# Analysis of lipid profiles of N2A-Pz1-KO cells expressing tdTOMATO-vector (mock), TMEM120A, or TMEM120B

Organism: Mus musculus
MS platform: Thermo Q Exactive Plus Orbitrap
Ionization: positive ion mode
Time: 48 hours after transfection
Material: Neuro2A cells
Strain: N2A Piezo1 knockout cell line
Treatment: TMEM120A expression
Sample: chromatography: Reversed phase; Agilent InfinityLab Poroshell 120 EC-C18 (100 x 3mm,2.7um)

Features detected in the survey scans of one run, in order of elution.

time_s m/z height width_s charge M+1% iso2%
487 367.1419 1.0e5 19 - - -
488 381.1090 1.4e5 20 - - -
489 362.1865 1.6e5 18 - - -
489 707.2812 2.1e5 15 - - -
490 318.2995 1.7e5 19 - - -
491 329.3154 1.1e5 11 1 30 -
492 416.2667 8.9e4 11 - - -
492 432.2645 2.4e5 21 - - -
492 518.2480 1.2e5 15 - - -
493 553.2762 1.8e5 12 1 27 -
493 310.2343 2.3e5 11 - - -
493 460.2929 1.1e5 10 - - -
493 335.1645 1.0e5 13 1 20 -
494 350.1720 1.8e5 11 1 19 34
494 357.1463 9.6e4 15 - - -
495 330.2090 1.7e5 18 - - -
496 335.2783 3.7e5 24 1 20 -
496 365.2077 2.2e5 16 - - -
497 357.2603 1.8e5 19 - - -
497 422.3830 1.6e5 16 - - -
498 379.3601 1.2e5 16 - - -
498 436.3986 1.1e5 13 - - -
499 392.3724 2.2e5 17 - - -
499 483.2707 1.5e5 15 - - -
500 361.2722 6.1e5 11 - - -
500 301.1766 3.6e5 13 1 20 -
501 378.3567 5.1e5 17 - - -
501 336.3100 2.3e5 19 - - -
501 484.3834 1.3e5 13 - - -
501 341.0930 1.2e5 7 - - -
501 364.3411 9.2e4 13 - - -
502 313.2340 5.9e5 20 - - -
502 362.2757 2.0e5 11 - - -
502 315.1948 1.5e5 9 - - -
502 526.2766 4.0e5 20 - - -
502 620.4354 9.2e4 15 - - -
503 358.3672 2.3e5 10 1 29 -
503 354.2761 1.8e5 19 - - -
503 416.3360 4.9e5 13 1 34 -
504 725.3491 5.1e5 11 1 50 -
504 630.1909 1.2e5 10 - - -
504 558.3739 1.1e5 7 - - -
504 527.2800 1.0e5 12 - - -
504 302.2682 6.4e5 19 - - -
504 401.2559 1.4e5 12 - - -
504 502.3759 1.3e5 14 - - -
504 374.3047 1.3e5 17 1 28 -
504 363.2130 1.0e5 13 - - -
505 544.3582 1.1e5 11 - - -
505 643.2840 4.8e5 17 - - -
505 440.3574 2.5e5 8 - - -
505 576.4094 1.1e5 13 - - -
505 422.2349 9.3e4 13 - - -
506 326.3773 4.7e5 10 1 25 -
506 474.2798 3.7e5 11 - - -
506 639.3320 2.7e5 17 - - -
506 492.3074 2.6e5 22 - - -
506 400.1805 1.7e5 12 - - -
506 303.2715 1.2e5 19 - - -
506 781.4455 1.4e5 8 - - -
506 335.1245 1.3e5 11 - - -
506 665.2657 1.3e5 10 1 56 -
506 315.3443 1.2e5 4 - - -
507 368.2914 2.2e5 16 1 26 -
507 532.3834 1.3e5 15 - - -
507 675.2209 8.6e4 8 - - -
507 420.2945 5.6e5 17 1 26 -
507 300.2889 4.3e5 10 1 33 -
507 579.2917 2.2e5 16 - - -
508 435.3136 8.5e5 17 1 16 -
508 366.2629 8.3e5 20 - - -
508 313.1426 7.0e5 11 1 29 -
508 738.4618 6.5e5 10 1 41 17
508 371.3259 2.3e5 13 - - -
508 644.2874 1.6e5 10 - - -
508 673.4481 1.6e5 8 - - -
508 451.3344 1.4e5 13 - - -
508 314.2373 1.3e5 18 - - -
508 572.2881 1.2e5 6 - - -
508 480.3074 1.1e5 7 - - -
508 627.2915 8.5e4 6 - - -
508 465.2061 3.4e5 15 1 23 -
508 597.3023 3.1e5 15 - - -
508 409.2340 2.7e5 17 1 27 -
508 421.2314 2.5e5 16 - - -
508 419.2741 2.2e5 19 - - -
508 381.2817 1.6e5 8 - - -
508 305.1586 1.6e5 13 - - -
508 476.3571 9.7e4 13 - - -
508 361.0027 8.6e4 9 - - -
509 546.2816 7.1e5 16 - - -
509 314.3409 4.2e5 12 - - -
509 661.3545 2.5e5 13 - - -
509 472.3388 2.3e5 16 - - -
509 471.2706 1.6e5 8 1 30 -
509 328.2475 1.0e5 9 - - -
509 619.2843 8.5e4 12 - - -
509 522.2816 6.2e5 18 1 30 -
509 396.3310 3.1e5 9 1 26 -
509 629.4221 2.7e5 11 1 45 -
509 405.1851 2.1e5 15 - - -
509 488.3584 1.5e5 18 - - -
509 574.2763 1.4e5 15 - - -
509 605.2978 1.1e5 6 - - -
509 475.1614 1.1e5 11 - - -
509 465.3502 1.0e5 9 - - -
509 854.5812 8.4e4 12 - - -
510 380.2785 5.4e5 20 - - -
510 385.2090 4.8e5 16 1 18 -
510 592.2633 1.3e5 9 1 52 -
510 337.2728 1.3e5 19 - - -
510 391.2232 1.3e5 16 - - -
510 400.2469 1.1e5 15 - - -
510 547.2850 2.2e5 11 1 32 -
510 450.2605 2.1e5 19 1 41 -
510 352.2474 1.5e5 10 - - -
510 453.2600 1.2e5 9 - - -
510 431.2164 8.9e4 10 - - -
511 364.2282 2.6e5 12 - - -
511 389.1105 1.3e5 10 - - -
511 444.3074 1.3e5 11 - - -
512 398.3255 5.3e5 16 - - -
512 324.2162 2.8e5 22 - - -
512 360.2890 1.6e5 16 - - -
512 374.3430 1.4e5 10 - - -
512 392.2632 7.7e5 18 1 19 -
512 367.2663 2.1e5 17 - - -
512 510.2816 1.5e5 5 - - -
512 810.5554 1.2e5 6 - - -
512 551.2798 1.2e5 29 - - -
513 332.3151 1.9e5 15 - - -
513 662.3577 1.0e5 11 - - -
513 460.3258 9.2e4 15 - - -
513 582.2476 1.1e5 8 - - -
513 424.2685 9.7e4 10 - - -
514 493.3108 1.1e5 7 - - -
514 344.2246 2.6e5 13 1 23 -
514 371.1620 1.1e5 15 - - -
514 600.4669 1.0e5 14 - - -
515 820.5972 1.1e5 14 - - -
515 557.2862 9.8e4 8 - - -
515 580.2951 9.5e4 6 - - -
515 766.5294 1.6e5 12 - - -
515 349.1800 1.1e5 11 - - -
515 450.2921 9.1e4 6 - - -
515 557.4443 8.9e4 14 - - -
516 386.3254 9.9e4 15 - - -
516 575.2671 9.2e4 6 - - -
516 343.1896 2.4e5 10 - - -
516 444.3312 8.8e4 18 - - -
517 336.2736 1.3e5 20 - - -
517 723.5066 1.2e5 9 - - -
518 556.4408 2.2e5 12 - - -
519 776.5712 1.9e5 14 1 38 -
520 426.2605 6.9e5 12 1 20 -
520 555.2918 5.9e5 11 1 29 -
520 595.2838 1.5e5 10 - - -
520 302.3046 1.3e5 10 - - -
520 576.2920 1.3e5 35 - - -
520 419.3149 1.1e5 16 - - -
520 647.3177 1.0e5 9 - - -
521 722.5033 1.8e5 15 - - -
521 443.3554 1.7e5 15 - - -
521 550.2761 3.5e5 35 - - -
521 512.4148 3.2e5 15 - - -
521 678.4772 3.0e5 13 - - -
521 310.2343 1.2e5 10 - - -
521 594.2790 1.0e5 12 - - -
522 564.3051 1.2e5 13 1 40 -
523 732.5451 2.9e5 13 - - -
523 319.2234 2.1e5 14 1 20 -
523 592.3210 1.3e5 21 - - -
523 518.3231 4.3e5 16 - - -
523 311.2573 3.4e5 17 1 27 -
523 363.2884 3.1e5 13 1 31 -
523 624.3213 2.5e5 19 - - -
523 459.2495 2.1e5 15 1 33 -
524 498.2814 7.7e5 12 1 26 -
524 442.3519 6.4e5 16 - - -
524 635.4545 1.4e5 11 - - -
524 679.4807 1.1e5 15 - - -
524 513.4184 1.0e5 13 - - -
524 402.3569 4.3e5 13 1 23 -
524 322.2944 2.5e5 20 - - -
525 305.2679 1.3e5 18 - - -
525 540.3054 9.0e4 6 - - -
526 672.3411 2.4e5 11 - - -
526 469.3922 1.4e5 10 - - -
527 548.2972 5.9e5 16 1 31 8
527 634.4511 4.0e5 13 - - -
527 688.5189 3.7e5 13 1 47 11
527 520.3193 1.5e5 16 - - -
527 519.3262 1.3e5 18 - - -
527 601.2825 1.2e5 12 - - -
527 356.2787 1.6e5 16 1 23 -
527 435.2496 1.5e5 15 - - -
528 733.5483 1.2e5 14 - - -
528 357.3549 8.7e4 17 - - -
528 468.3885 3.9e5 15 - - -
528 522.2583 3.4e5 13 1 36 -
